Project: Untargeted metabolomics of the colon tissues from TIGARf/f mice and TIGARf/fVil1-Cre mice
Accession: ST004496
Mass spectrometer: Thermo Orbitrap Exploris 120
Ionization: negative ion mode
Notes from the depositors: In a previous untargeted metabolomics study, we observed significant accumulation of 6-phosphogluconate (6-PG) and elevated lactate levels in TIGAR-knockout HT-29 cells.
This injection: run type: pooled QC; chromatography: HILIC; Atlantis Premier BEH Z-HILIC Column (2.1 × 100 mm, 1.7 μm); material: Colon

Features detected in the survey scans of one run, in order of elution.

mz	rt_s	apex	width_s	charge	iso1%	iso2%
614.015	219	3.5e4	2	-	-	-
751.924	219	3.3e4	6	-	-	-
201.950	219	3.2e4	6	-	-	-
126.905	219	3.0e5	5	-	-	-
111.020	219	1.7e5	2	-	-	-
530.040	219	3.5e4	11	-	-	-
792.988	219	2.5e4	1	-	-	-
95.025	219	2.3e4	12	-	-	-
194.906	219	2.4e5	4	-	-	-
836.976	219	2.8e4	12	-	-	-
881.011	219	2.7e4	11	-	-	-
116.973	219	2.7e5	2	-	-	-
717.005	219	6.4e4	11	-	-	-
554.007	219	4.3e4	11	-	-	-
591.025	219	3.0e4	4	-	-	-
612.043	219	2.2e4	8	-	-	-
651.982	220	2.8e4	11	-	-	-
116.929	220	4.3e5	5	-	-	-
365.956	220	4.4e4	8	-	-	-
669.920	220	2.8e4	2	-	-	-
238.968	220	2.7e4	2	-	-	-
192.911	220	2.3e4	10	-	-	-
179.056	220	4.4e5	5	-	-	-
194.906	220	2.5e5	2	-	-	-
610.957	220	4.1e4	11	-	-	-
613.007	220	3.8e4	5	-	-	-
507.043	220	3.0e4	10	-	-	-
184.010	221	1.1e5	2	-	-	-
183.005	221	7.5e4	36	-	-	-
635.002	221	7.0e4	11	-	-	-
470.032	221	4.2e4	5	-	-	-
250.145	221	3.2e4	7	-	-	-
402.974	221	2.8e4	5	-	-	-
651.901	221	2.3e4	3	-	-	-
552.999	221	6.0e4	12	-	-	-
608.991	221	4.2e4	11	-	-	-
632.952	221	4.0e4	3	-	-	-
267.093	221	3.7e4	7	-	-	-
659.971	221	2.7e4	10	-	-	-
614.986	221	2.4e4	6	-	-	-
442.017	221	9.4e4	86	-	-	-
201.031	221	2.9e4	2	-	-	-
719.980	221	2.7e4	10	-	-	-
109.016	221	2.3e4	5	-	-	-
774.964	221	3.3e4	6	-	-	-
528.955	221	2.8e4	10	-	-	-
468.946	221	2.8e4	7	-	-	-
504.983	221	2.3e4	11	-	-	-
574.994	222	7.6e4	11	-	-	-
180.067	222	2.7e4	19	-	-	-
833.927	222	2.3e4	4	-	-	-
171.015	222	2.3e4	8	-	-	-
119.947	222	3.9e5	5	-	-	-
648.926	222	3.1e4	5	-	-	-
132.900	222	2.4e4	5	-	-	-
126.905	222	2.9e5	3	-	-	-
184.010	222	1.0e5	1	1	16	-
814.982	222	4.7e4	12	-	-	-
587.929	222	4.6e4	5	-	-	-
111.020	222	1.6e5	3	-	-	-
551.032	222	1.3e5	12	-	-	-
75.009	222	1.0e5	110	-	-	-
116.929	223	4.2e5	2	-	-	-
134.895	223	2.9e5	8	-	-	-
234.981	223	2.5e4	5	-	-	-
460.958	223	2.4e4	3	-	-	-
636.008	223	3.7e4	11	-	-	-
118.993	223	2.3e4	3	-	-	-
147.030	223	2.3e4	8	-	-	-
116.973	223	3.0e5	20	-	-	-
675.945	223	3.2e4	11	-	-	-
672.971	223	6.6e4	13	-	-	-
569.981	223	2.9e4	20	-	-	-
669.920	223	2.3e4	3	-	-	-
628.982	223	2.3e4	3	-	-	-
85.004	224	3.9e5	5	-	-	-
754.973	224	4.5e4	3	-	-	-
95.025	224	2.3e4	2	-	-	-
265.075	224	2.2e4	10	-	-	-
119.947	224	2.8e5	1	-	-	-
770.947	224	3.7e4	5	-	-	-
559.939	224	3.7e4	6	-	-	-
487.977	224	3.0e4	5	-	-	-
271.228	224	2.6e4	7	-	-	-
110.025	224	2.4e4	10	-	-	-
179.056	225	4.3e5	5	-	-	-
284.029	225	5.3e4	10	-	-	-
545.012	225	5.1e4	6	-	-	-
262.955	225	4.0e4	6	-	-	-
709.018	225	2.7e4	3	-	-	-
241.968	225	2.6e4	5	-	-	-
164.938	225	2.4e4	6	-	-	-
707.891	225	2.4e4	5	-	-	-
126.905	225	3.0e5	3	-	-	-
156.991	225	2.7e5	4	-	-	-
184.010	225	1.1e5	4	-	-	-
135.031	225	7.6e4	2	-	-	-
318.995	225	4.0e4	17	-	-	-
418.974	225	3.7e4	3	-	-	-
103.957	225	2.8e4	17	-	-	-
154.947	225	2.2e5	50	-	-	-
463.008	225	1.2e5	6	1	20	-
704.918	225	5.1e4	3	-	-	-
278.987	225	5.0e4	3	-	-	-
193.087	225	3.4e4	8	-	-	-
664.983	225	3.0e4	6	-	-	-
478.983	225	2.9e4	4	-	-	-
642.989	225	2.8e4	6	-	-	-
296.953	225	2.8e4	4	-	-	-
438.964	225	2.5e4	8	-	-	-
581.909	225	2.5e4	6	-	-	-
291.091	225	2.4e4	19	-	-	-
403.000	225	1.1e5	5	-	-	-
426.961	225	6.0e4	6	-	-	-
606.941	225	5.9e4	5	-	-	-
381.005	225	5.5e4	2	-	-	-
582.980	225	5.2e4	4	-	-	-
344.958	225	4.5e4	5	-	-	-
524.938	225	4.4e4	4	-	-	-
622.915	225	4.1e4	4	-	-	-
135.921	225	3.7e4	3	-	-	-
376.963	225	3.3e4	1	-	-	-
682.924	225	3.2e4	4	-	-	-
336.971	225	3.1e4	2	-	-	-
256.961	225	3.1e4	6	-	-	-
786.921	225	3.0e4	5	-	-	-
540.912	225	2.9e4	2	-	-	-
846.930	225	2.8e4	4	-	-	-
158.989	225	2.7e4	4	-	-	-
87.045	225	2.6e4	28	-	-	-
646.934	225	2.5e4	3	-	-	-
638.889	225	2.4e4	2	-	-	-
720.892	225	2.4e4	2	-	-	-
347.932	225	2.3e4	5	-	-	-
278.929	225	2.3e4	3	-	-	-
119.947	226	2.9e5	2	-	-	-
162.940	226	2.6e5	4	-	-	-
159.965	226	1.2e5	3	-	-	-
485.003	226	7.2e4	7	-	-	-
688.944	226	5.3e4	4	-	-	-
323.972	226	3.5e4	5	-	-	-
764.927	226	3.4e4	4	-	-	-
442.935	226	3.0e4	4	-	-	-
458.966	226	2.7e4	4	-	-	-
421.948	226	2.4e4	2	-	-	-
156.991	226	2.9e5	2	-	-	-
320.997	226	1.2e5	3	-	-	-
360.989	226	5.2e4	4	-	-	-
238.994	226	4.9e4	4	-	-	-
360.932	226	3.3e4	2	-	-	-
174.002	226	3.2e4	12	-	-	-
132.946	226	3.2e4	3	-	-	-
830.956	226	3.1e4	7	-	-	-
378.955	226	2.5e4	9	-	-	-
748.953	226	5.1e4	6	1	38	-
465.983	226	4.6e4	10	-	-	-
666.950	226	3.9e4	7	-	-	-
609.916	226	3.0e4	10	-	-	-
277.217	226	2.4e4	3	-	-	-
126.905	226	2.7e5	3	-	-	-
508.964	226	5.3e4	7	-	-	-
442.992	226	3.2e4	8	-	-	-
663.912	226	3.1e4	8	-	-	-
540.969	226	3.0e4	5	-	-	-
680.874	226	2.5e4	4	-	-	-
134.047	227	5.2e5	4	-	-	-
567.006	227	8.3e4	4	-	-	-
500.977	227	4.6e4	5	-	-	-
405.974	227	4.1e4	5	-	-	-
234.981	227	2.9e4	3	-	-	-
626.932	227	2.9e4	17	-	-	-
581.922	227	2.4e4	8	-	-	-
232.925	227	5.7e4	15	-	-	-
203.074	227	3.1e4	21	-	-	-
179.935	227	2.6e4	3	-	-	-
173.118	227	2.5e4	18	-	-	-
624.965	227	2.2e4	4	-	-	-
144.032	227	2.6e4	9	-	-	-
582.897	227	2.3e4	5	-	-	-
664.900	228	2.4e4	5	-	-	-
498.975	228	2.4e4	7	-	-	-
746.903	228	3.5e4	4	-	-	-
836.976	228	3.0e4	2	-	-	-
767.898	228	2.5e4	7	-	-	-
116.072	229	1.6e5	11	-	-	-
184.010	229	1.1e5	4	-	-	-
590.968	229	7.1e4	18	1	20	-
627.015	229	4.7e4	15	-	-	-
127.001	229	4.1e4	18	-	-	-
121.016	229	3.1e4	7	-	-	-
234.981	229	2.6e4	2	-	-	-
74.025	229	3.2e5	9	-	-	-
226.801	229	2.7e4	3	-	-	-
712.963	229	2.3e4	15	-	-	-
342.984	229	2.9e4	15	-	-	-
127.015	229	2.5e4	4	-	-	-
95.025	229	2.5e4	7	-	-	-
734.977	229	2.4e4	4	-	-	-
179.935	229	2.2e4	5	-	-	-
135.031	229	7.0e4	2	-	-	-
